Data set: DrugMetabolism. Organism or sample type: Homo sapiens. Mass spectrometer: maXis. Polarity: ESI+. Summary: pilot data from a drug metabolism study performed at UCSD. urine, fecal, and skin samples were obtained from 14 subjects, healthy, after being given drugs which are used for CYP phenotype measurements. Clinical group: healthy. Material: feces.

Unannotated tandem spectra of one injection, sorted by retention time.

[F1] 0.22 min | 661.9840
[659.985, 100]
[622.021, 8]
[615.117, 9]
[583.476, 7]
[569.028, 7]
[549.112, 6]
[524.369, 6]
[442.871, 6]
[428.094, 12]
[409.085, 6]
[407.113, 7]
[393.054, 6]
[392.058, 7]
[391.988, 8]
[389.018, 7]
[387.918, 5]
[386.117, 9]
[378.903, 7]
[362.927, 6]
[353.103, 8]
[353.079, 10]
[334.892, 7]
[286.978, 7]
[281.126, 9]
[222.986, 9]
[222.959, 6]
[196.801, 6]
[163.060, 7]

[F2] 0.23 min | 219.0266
[219.030, 100]
[209.042, 18]
[208.046, 22]
[200.126, 6]
[200.048, 20]
[198.018, 11]
[196.993, 11]
[195.776, 11]
[191.029, 7]
[183.020, 6]
[177.010, 10]
[170.995, 6]
[161.023, 6]
[160.034, 9]
[159.010, 9]
[155.023, 14]
[145.058, 8]
[145.000, 9]
[137.000, 7]
[127.042, 7]

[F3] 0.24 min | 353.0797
[353.076, 24]
[351.078, 11]
[282.060, 9]
[281.069, 23]
[281.027, 9]
[279.036, 13]
[272.063, 8]
[266.067, 18]
[264.081, 46]
[263.057, 16]
[255.069, 10]
[242.011, 7]
[235.079, 9]
[233.051, 8]
[231.062, 9]
[219.018, 8]
[209.051, 7]
[203.055, 100]
[200.044, 8]
[198.007, 9]
[183.050, 7]
[177.176, 10]
[175.038, 8]
[173.048, 15]
[163.032, 7]
[145.049, 8]
[143.017, 8]
[91.041, 8]

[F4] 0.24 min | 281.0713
[281.072, 14]
[273.088, 8]
[272.067, 13]
[263.059, 35]
[254.049, 8]
[253.037, 7]
[219.017, 12]
[203.041, 9]
[200.045, 24]
[193.064, 8]
[192.055, 100]
[191.041, 23]
[186.964, 11]
[183.053, 31]
[182.031, 7]
[174.045, 22]
[169.965, 8]
[161.029, 12]
[158.996, 8]
[155.031, 9]
[152.019, 7]
[145.043, 7]
[143.014, 8]
[141.030, 11]
[140.021, 7]
[138.031, 7]
[127.038, 11]
[85.025, 11]

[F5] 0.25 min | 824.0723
[646.010, 3]
[645.007, 12]
[644.010, 66]
[527.160, 2]
[484.081, 2]
[483.121, 2]
[381.081, 2]
[365.104, 2]
[204.058, 9]
[203.052, 100]

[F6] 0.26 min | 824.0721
[646.025, 2]
[645.010, 13]
[644.010, 68]
[643.934, 3]
[205.061, 2]
[204.053, 8]
[203.052, 100]

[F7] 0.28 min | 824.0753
[766.292, 2]
[720.471, 2]
[719.994, 2]
[660.065, 2]
[645.023, 13]
[644.011, 62]
[643.915, 2]
[642.915, 3]
[622.020, 6]
[615.518, 2]
[600.027, 2]
[581.492, 2]
[578.135, 2]
[571.106, 3]
[566.439, 4]
[557.514, 3]
[539.058, 3]
[509.125, 2]
[491.901, 2]
[438.936, 2]
[425.011, 2]
[414.070, 2]
[365.123, 2]
[317.009, 3]
[205.054, 2]
[204.057, 5]
[203.051, 100]
[202.997, 2]

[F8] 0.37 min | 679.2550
[665.015, 5]
[658.156, 5]
[616.808, 6]
[593.953, 7]
[544.273, 5]
[529.632, 6]
[464.954, 7]
[456.335, 7]
[455.428, 7]
[435.009, 5]
[427.022, 8]
[416.444, 6]
[385.138, 7]
[370.054, 7]
[367.147, 4]
[366.151, 10]
[366.116, 15]
[365.138, 100]
[365.006, 5]
[363.121, 5]
[338.115, 4]
[337.100, 32]
[334.875, 5]
[333.041, 6]
[319.096, 5]
[149.056, 7]

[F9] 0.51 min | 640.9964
[640.999, 100]
[623.236, 17]
[622.023, 27]
[620.961, 27]
[603.024, 22]
[602.017, 37]
[597.319, 27]
[547.207, 23]
[529.526, 35]
[524.425, 33]
[505.468, 27]
[484.957, 26]
[482.116, 21]
[459.012, 26]
[438.926, 21]
[422.908, 19]
[352.840, 30]
[329.997, 21]
[305.155, 26]
[297.002, 24]
[281.064, 21]

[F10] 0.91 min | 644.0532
[641.998, 68]
[641.407, 64]
[640.995, 100]
[631.494, 32]
[614.938, 30]
[602.012, 80]
[593.452, 26]
[583.808, 33]
[544.736, 24]
[537.912, 32]
[514.081, 27]
[511.918, 41]
[493.455, 49]
[445.888, 30]
[429.093, 29]
[407.049, 33]
[399.810, 26]
[352.797, 27]
[337.103, 36]
[337.012, 38]
[334.097, 29]
[312.060, 36]
[263.213, 41]

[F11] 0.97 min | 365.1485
[338.401, 62]
[334.085, 52]
[324.971, 100]
[307.036, 60]
[297.954, 52]
[296.863, 33]
[295.042, 44]
[294.025, 40]
[288.976, 40]
[283.038, 37]
[149.053, 48]
[118.918, 52]
[105.032, 69]

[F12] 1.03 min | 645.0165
[645.017, 100]
[622.052, 24]
[604.025, 24]
[603.047, 63]
[602.755, 26]
[583.010, 22]
[578.779, 23]
[574.992, 46]
[541.172, 22]
[537.935, 21]
[486.085, 36]
[480.895, 33]
[440.945, 21]
[440.869, 37]
[416.930, 22]
[402.866, 29]
[361.882, 23]
[337.114, 24]
[307.235, 35]
[269.066, 42]
[164.924, 37]

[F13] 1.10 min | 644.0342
[641.502, 22]
[641.004, 100]
[602.019, 25]
[597.897, 16]
[566.030, 25]
[515.012, 21]
[474.902, 16]
[463.166, 16]
[448.182, 32]
[419.873, 28]
[404.976, 18]
[386.864, 19]
[355.024, 17]
[298.758, 30]
[149.057, 16]

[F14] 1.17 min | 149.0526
[130.961, 17]
[130.082, 26]
[128.022, 16]
[117.946, 19]
[110.020, 22]
[105.031, 100]
[84.956, 17]

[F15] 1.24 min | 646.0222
[644.014, 100]
[594.867, 2]
[587.968, 3]
[569.453, 2]
[536.960, 3]
[520.999, 4]
[444.949, 2]
[399.081, 2]
[337.101, 23]
[334.099, 2]
[252.080, 2]

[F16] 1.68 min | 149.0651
[142.974, 42]
[105.030, 100]
[84.956, 42]

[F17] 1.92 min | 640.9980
[641.007, 100]
[623.032, 36]
[602.054, 33]
[602.020, 47]
[600.958, 31]
[596.240, 40]
[564.992, 35]
[505.164, 33]
[495.118, 33]
[490.871, 53]
[478.931, 40]
[459.915, 51]
[419.119, 60]
[417.919, 47]
[366.135, 29]
[366.077, 49]
[337.102, 56]
[334.095, 44]
[319.083, 36]
[296.080, 40]

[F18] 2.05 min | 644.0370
[641.505, 23]
[641.047, 37]
[641.006, 100]
[622.029, 29]
[603.777, 20]
[602.020, 92]
[582.013, 24]
[580.735, 22]
[568.124, 27]
[564.854, 32]
[562.074, 19]
[549.961, 19]
[548.961, 27]
[522.040, 21]
[519.793, 19]
[477.941, 28]
[470.944, 20]
[459.811, 20]
[458.887, 27]
[433.497, 19]
[429.285, 19]
[399.157, 21]
[389.911, 36]
[365.135, 21]
[344.038, 26]
[338.775, 34]
[334.032, 24]
[192.943, 22]

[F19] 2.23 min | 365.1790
[365.180, 100]
[363.257, 15]
[363.163, 15]
[348.182, 9]
[347.167, 13]
[346.412, 12]
[343.879, 8]
[339.069, 12]
[314.134, 8]
[302.109, 13]
[290.099, 14]
[285.832, 14]
[277.097, 9]
[261.249, 13]
[251.101, 13]
[249.136, 8]
[249.021, 11]
[244.096, 12]
[233.073, 12]
[195.977, 9]
[185.068, 13]
[178.912, 9]
[167.065, 8]
[151.101, 11]
[99.982, 10]

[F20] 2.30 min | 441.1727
[441.175, 100]
[426.150, 6]
[418.094, 4]
[407.058, 5]
[394.996, 7]
[378.200, 5]
[373.088, 8]
[373.009, 6]
[368.912, 8]
[338.820, 6]
[337.100, 12]
[325.870, 6]
[321.912, 6]
[289.058, 5]
[288.878, 8]
[267.857, 7]
[259.056, 6]
[231.059, 5]
[205.079, 5]
[204.074, 5]
[132.055, 10]
[130.999, 5]

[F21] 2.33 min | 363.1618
[363.163, 100]
[330.020, 19]
[297.925, 11]
[259.064, 13]
[229.121, 20]
[226.944, 14]
[205.002, 14]
[163.073, 11]
[105.031, 16]
[81.063, 16]

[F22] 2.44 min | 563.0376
[552.996, 3]
[518.543, 4]
[515.917, 3]
[494.491, 3]
[488.058, 4]
[480.083, 3]
[479.068, 4]
[478.470, 3]
[439.044, 3]
[372.959, 3]
[353.180, 4]
[346.213, 3]
[326.990, 7]
[311.022, 3]
[295.172, 5]
[295.014, 10]
[294.019, 14]
[293.015, 100]
[286.056, 3]
[283.147, 3]
[273.038, 4]
[273.013, 4]
[271.034, 3]
[258.086, 6]
[247.136, 3]
[156.011, 6]
[149.062, 3]
[108.038, 3]

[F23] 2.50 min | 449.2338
[446.240, 35]
[442.249, 37]
[427.059, 53]
[425.066, 33]
[411.901, 37]
[406.979, 59]
[402.828, 65]
[395.150, 39]
[391.194, 100]
[391.123, 35]
[389.088, 43]
[380.948, 51]
[371.077, 35]
[338.097, 37]
[333.100, 31]
[323.969, 57]
[320.146, 47]
[284.952, 53]
[260.863, 41]
[245.937, 35]
[181.022, 65]
[161.065, 43]
[113.012, 39]
[85.098, 51]

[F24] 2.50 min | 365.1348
[365.138, 100]
[363.206, 29]
[361.015, 7]
[359.240, 3]
[321.072, 4]
[317.950, 4]
[307.044, 4]
[305.239, 4]
[304.957, 4]
[294.229, 4]
[268.879, 3]
[256.043, 6]
[245.942, 4]
[229.070, 5]
[177.058, 4]
[171.025, 5]
[168.920, 3]
[163.019, 4]
[155.069, 6]
[148.032, 5]
[99.076, 6]
[89.049, 5]

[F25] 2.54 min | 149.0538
[145.537, 26]
[136.542, 24]
[132.470, 18]
[105.035, 100]

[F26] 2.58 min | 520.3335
[520.339, 57]
[504.324, 24]
[503.300, 47]
[489.545, 23]
[488.119, 13]
[481.023, 12]
[477.031, 13]
[462.996, 12]
[424.199, 15]
[371.123, 23]
[357.016, 29]
[352.112, 26]
[337.111, 30]
[309.183, 13]
[298.959, 13]
[284.171, 11]
[267.974, 19]
[261.068, 15]
[237.093, 16]
[215.095, 12]
[209.003, 14]
[204.034, 17]
[184.070, 17]
[177.109, 23]
[177.018, 17]
[175.071, 16]
[134.089, 28]
[133.084, 100]

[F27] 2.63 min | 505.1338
[505.130, 100]
[503.218, 5]
[503.122, 9]
[502.219, 4]
[453.103, 5]
[447.103, 4]
[445.108, 4]
[421.827, 4]
[408.893, 5]
[407.055, 7]
[401.019, 4]
[400.846, 5]
[387.029, 4]
[381.089, 4]
[365.085, 5]
[340.977, 4]
[337.108, 10]
[326.103, 6]
[325.055, 6]
[315.043, 6]
[304.993, 5]
[279.132, 7]
[274.927, 5]
[209.156, 4]
[205.097, 3]
[181.050, 11]
[175.079, 4]
[162.025, 4]

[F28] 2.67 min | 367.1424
[365.138, 100]
[365.065, 5]
[365.002, 3]
[364.921, 3]
[358.171, 5]
[357.991, 4]
[355.135, 4]
[348.212, 5]
[338.054, 3]
[330.010, 3]
[329.203, 3]
[321.046, 3]
[288.131, 5]
[273.100, 3]
[267.032, 6]
[261.021, 4]
[257.063, 4]
[243.103, 5]
[236.134, 5]
[218.123, 7]
[202.957, 3]
[133.087, 5]
[105.066, 4]

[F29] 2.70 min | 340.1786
[340.180, 36]
[338.107, 100]
[337.095, 3]
[323.046, 4]
[315.134, 4]
[307.207, 3]
[307.029, 3]
[302.966, 3]
[293.057, 3]
[290.964, 4]
[283.077, 5]
[278.989, 5]
[278.941, 5]
[271.071, 6]
[267.152, 3]
[246.963, 4]
[217.073, 4]
[163.075, 20]
[143.032, 6]
[105.022, 4]

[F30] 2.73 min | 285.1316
[285.134, 100]
[283.174, 7]
[283.151, 7]
[265.083, 5]
[263.072, 12]
[260.029, 7]
[257.100, 6]
[243.990, 4]
[239.053, 5]
[232.216, 6]
[229.085, 6]
[215.058, 5]
[207.170, 4]
[205.152, 5]
[193.073, 7]
[189.098, 4]
[169.122, 4]
[165.129, 9]
[158.992, 7]
[157.016, 7]
[149.096, 5]
[95.040, 8]

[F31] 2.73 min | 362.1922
[362.192, 100]
[359.688, 6]
[331.015, 3]
[319.112, 4]
[311.091, 5]
[301.146, 3]
[298.993, 4]
[297.956, 3]
[286.685, 6]
[263.078, 3]
[248.145, 3]
[248.023, 3]
[177.115, 3]
[167.033, 3]
[166.092, 7]
[164.079, 10]
[144.073, 7]
[142.048, 6]
[133.086, 5]
[117.084, 4]

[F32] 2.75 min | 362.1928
[362.194, 100]
[338.911, 7]
[336.922, 6]
[321.992, 10]
[321.017, 12]
[310.082, 7]
[305.861, 5]
[298.866, 6]
[288.051, 8]
[277.040, 5]
[265.106, 9]
[251.003, 10]
[250.108, 8]
[232.075, 6]
[211.137, 8]
[188.953, 8]
[176.895, 9]
[164.078, 5]
[163.079, 6]
[132.044, 9]
[128.104, 9]
[89.053, 7]

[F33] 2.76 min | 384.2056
[384.206, 100]
[382.237, 4]
[382.198, 7]
[381.690, 3]
[374.719, 2]
[366.224, 2]
[361.882, 2]
[340.781, 2]
[340.095, 2]
[331.896, 2]
[330.016, 2]
[323.255, 2]
[321.020, 2]
[311.142, 2]
[311.036, 3]
[306.952, 2]
[305.126, 2]
[287.924, 3]
[279.154, 2]
[265.063, 2]
[258.913, 3]
[253.014, 2]
[229.082, 3]
[223.091, 2]
[211.177, 2]
[197.988, 2]
[133.088, 3]
[79.050, 2]

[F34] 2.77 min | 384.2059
[384.205, 100]
[382.198, 6]
[381.701, 3]
[378.190, 3]
[368.874, 3]
[364.128, 4]
[363.001, 3]
[348.178, 3]
[343.981, 3]
[338.023, 3]
[332.947, 3]
[331.006, 4]
[318.694, 3]
[301.787, 3]
[291.155, 3]
[279.009, 6]
[260.073, 3]
[251.124, 3]
[225.073, 3]
[223.132, 3]
[219.058, 3]
[210.120, 7]
[205.030, 3]
[188.099, 4]
[171.016, 3]
[133.082, 3]
[107.066, 3]
[103.018, 3]

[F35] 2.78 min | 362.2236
[345.129, 22]
[340.211, 41]
[338.918, 21]
[335.103, 27]
[329.093, 30]
[326.100, 21]
[318.834, 30]
[318.009, 52]
[309.193, 36]
[306.997, 40]
[301.901, 40]
[290.777, 30]
[285.103, 23]
[264.830, 20]
[235.108, 22]
[233.040, 32]
[169.182, 28]
[163.066, 22]
[155.094, 30]
[89.055, 100]

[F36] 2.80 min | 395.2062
[395.207, 100]
[393.250, 6]
[373.723, 5]
[349.007, 4]
[337.104, 15]
[335.013, 4]
[331.103, 5]
[330.899, 5]
[330.655, 6]
[323.085, 4]
[292.967, 4]
[262.015, 6]
[261.130, 5]
[241.166, 5]
[232.126, 5]
[210.116, 7]
[188.100, 4]
[177.114, 10]
[175.098, 4]
[164.061, 5]
[146.088, 5]
[144.075, 9]
[133.085, 18]
[131.069, 7]
[131.001, 5]
[117.096, 5]
[95.049, 5]
[89.056, 5]

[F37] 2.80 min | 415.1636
[415.164, 100]
[413.212, 11]
[386.999, 5]
[351.271, 4]
[333.310, 5]
[333.065, 4]
[315.100, 4]
[307.120, 4]
[289.945, 4]
[281.088, 4]
[264.080, 4]
[263.080, 69]
[251.162, 4]
[249.007, 6]
[246.071, 5]
[245.068, 78]
[241.056, 8]
[235.888, 6]
[233.076, 5]
[229.058, 4]
[227.056, 36]
[211.103, 8]
[209.047, 8]
[201.048, 4]
[191.037, 7]
[187.027, 6]
[183.016, 5]
[149.057, 5]

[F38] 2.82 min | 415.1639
[415.165, 100]
[413.203, 12]
[371.002, 9]
[336.074, 10]
[333.003, 10]
[332.933, 9]
[328.200, 9]
[323.148, 10]
[287.945, 13]
[263.080, 45]
[253.173, 8]
[245.068, 39]
[243.155, 15]
[243.063, 13]
[228.068, 11]
[227.057, 38]
[221.138, 13]
[220.036, 10]
[217.201, 8]
[210.120, 19]
[209.051, 10]
[197.000, 10]
[188.103, 13]
[166.089, 26]
[144.073, 16]
[142.086, 11]
[133.085, 35]
[87.041, 10]

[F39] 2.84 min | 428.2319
[428.230, 100]
[426.723, 4]
[426.225, 6]
[426.000, 4]
[425.732, 13]
[418.109, 4]
[417.729, 5]
[412.233, 4]
[385.464, 4]
[373.159, 3]
[372.039, 7]
[359.239, 4]
[358.166, 4]
[356.090, 7]
[353.017, 5]
[349.012, 5]
[327.143, 4]
[305.073, 7]
[257.150, 5]
[241.101, 4]
[232.132, 5]
[217.105, 5]
[217.079, 4]
[215.023, 4]
[194.953, 4]
[177.110, 4]
[128.029, 5]
[89.054, 11]

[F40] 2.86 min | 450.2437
[450.243, 100]
[447.738, 14]
[447.236, 15]
[447.059, 5]
[439.260, 5]
[435.215, 4]
[423.051, 5]
[422.106, 5]
[416.479, 4]
[415.157, 6]
[409.995, 4]
[377.025, 4]
[375.030, 5]
[365.028, 5]
[335.857, 6]
[333.047, 4]
[311.991, 5]
[303.119, 4]
[265.165, 4]
[254.135, 4]
[228.988, 4]
[218.083, 4]
[188.102, 12]
[177.988, 4]
[175.107, 5]
[149.056, 4]
[144.071, 6]
[133.979, 5]

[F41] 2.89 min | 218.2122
[218.213, 100]
[215.024, 10]
[213.977, 3]
[204.050, 4]
[199.130, 2]
[197.012, 5]
[196.161, 2]
[195.956, 3]
[195.048, 14]
[183.066, 2]
[172.955, 2]
[160.992, 3]
[153.936, 2]
[152.975, 4]
[147.031, 3]
[121.101, 3]
[106.083, 3]
[105.031, 11]

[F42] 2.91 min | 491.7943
[490.257, 27]
[490.200, 38]
[470.003, 25]
[465.204, 32]
[369.688, 35]
[366.067, 24]
[350.128, 37]
[341.160, 34]
[337.201, 31]
[337.102, 23]
[331.152, 22]
[286.799, 23]
[283.039, 26]
[277.084, 22]
[269.037, 29]
[267.056, 23]
[261.142, 30]
[223.026, 22]
[221.140, 28]
[190.091, 25]
[188.102, 47]
[177.108, 43]
[139.105, 24]
[137.130, 23]
[134.088, 22]
[133.086, 100]
[124.839, 34]
[89.056, 23]

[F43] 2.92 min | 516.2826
[516.283, 100]
[514.289, 4]
[513.270, 5]
[505.795, 7]
[505.309, 4]
[505.240, 2]
[501.332, 3]
[490.926, 3]
[487.549, 3]
[440.840, 3]
[426.109, 3]
[378.079, 2]
[345.154, 2]
[342.282, 3]
[337.104, 3]
[323.121, 2]
[319.037, 2]
[315.096, 3]
[309.994, 2]
[276.156, 3]
[221.145, 2]
[210.112, 3]
[193.156, 2]
[191.145, 6]
[191.058, 2]
[144.073, 2]
[137.093, 2]
[133.084, 4]

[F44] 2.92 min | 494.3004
[491.794, 8]
[491.267, 24]
[477.545, 15]
[477.277, 8]
[455.803, 9]
[449.826, 8]
[442.820, 7]
[431.000, 9]
[429.098, 7]
[416.995, 12]
[398.092, 8]
[389.998, 11]
[350.073, 9]
[289.074, 11]
[271.129, 8]
[270.964, 7]
[265.163, 9]
[243.147, 8]
[221.137, 20]
[210.114, 18]
[178.088, 9]
[177.117, 18]
[166.091, 15]
[155.097, 9]
[134.088, 10]
[133.084, 100]
[102.063, 16]
[89.056, 17]

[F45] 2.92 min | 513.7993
[511.259, 41]
[511.202, 34]
[505.767, 34]
[505.301, 34]
[491.768, 31]
[479.021, 39]
[474.976, 33]
[472.942, 34]
[461.028, 54]
[460.331, 37]
[458.272, 53]
[410.474, 47]
[386.176, 33]
[372.990, 44]
[356.926, 33]
[331.198, 41]
[298.175, 41]
[295.046, 31]
[290.086, 59]
[262.118, 41]
[252.163, 37]
[247.098, 57]
[240.104, 40]
[210.994, 50]
[210.119, 100]
[145.044, 34]
[89.053, 47]
[87.040, 79]

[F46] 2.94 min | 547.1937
[339.110, 3]
[338.108, 20]
[337.106, 100]
[233.079, 11]

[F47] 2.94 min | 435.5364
[433.243, 13]
[419.149, 18]
[403.653, 15]
[389.187, 19]
[388.000, 15]
[384.994, 14]
[384.899, 19]
[368.104, 17]
[361.136, 13]
[338.035, 18]
[334.091, 31]
[328.097, 17]
[317.123, 20]
[299.081, 21]
[285.106, 21]
[285.063, 100]
[283.035, 19]
[273.081, 19]
[267.055, 50]
[254.932, 13]
[250.045, 15]
[249.049, 26]
[233.083, 13]
[225.145, 22]
[217.124, 25]
[179.002, 42]
[149.063, 23]
[95.082, 13]

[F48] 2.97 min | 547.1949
[545.284, 3]
[339.101, 2]
[338.111, 16]
[337.105, 100]
[309.195, 2]
[233.077, 11]
[188.101, 3]
[177.111, 3]
[166.086, 3]
[89.056, 3]

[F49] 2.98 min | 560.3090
[560.311, 100]
[557.797, 11]
[503.332, 9]
[484.983, 9]
[427.440, 8]
[425.034, 8]
[351.688, 8]
[337.104, 22]
[335.129, 8]
[265.167, 9]
[240.147, 9]
[221.137, 9]
[218.101, 11]
[205.081, 8]
[201.165, 8]
[199.145, 9]
[199.130, 9]
[177.110, 40]
[156.102, 8]
[155.101, 21]
[134.078, 13]
[133.081, 28]
[132.997, 9]
[131.070, 8]
[124.077, 8]
[117.088, 13]
[102.060, 14]
[89.057, 24]

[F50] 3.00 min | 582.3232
[582.322, 100]
[579.326, 13]
[571.329, 9]
[564.224, 5]
[533.012, 5]
[504.090, 5]
[466.973, 6]
[457.060, 5]
[438.233, 5]
[410.123, 5]
[406.009, 6]
[384.964, 5]
[378.151, 7]
[370.054, 6]
[364.691, 5]
[350.101, 8]
[321.162, 8]
[312.216, 4]
[305.101, 4]
[267.027, 5]
[221.142, 14]
[199.128, 8]
[190.120, 6]
[177.114, 7]
[155.097, 21]
[133.083, 25]
[124.078, 16]
[89.055, 28]

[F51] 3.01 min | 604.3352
[604.333, 100]
[602.361, 6]
[602.325, 6]
[601.838, 7]
[601.317, 12]
[542.991, 8]
[481.999, 7]
[479.215, 6]
[471.026, 6]
[454.079, 6]
[448.045, 7]
[427.443, 6]
[399.109, 6]
[365.133, 7]
[319.173, 6]
[305.034, 6]
[295.059, 8]
[281.123, 6]
[262.966, 6]
[199.128, 15]
[177.109, 13]
[164.106, 7]
[141.091, 7]
[133.096, 8]
[133.082, 6]
[107.073, 6]
[102.066, 6]
[80.047, 8]
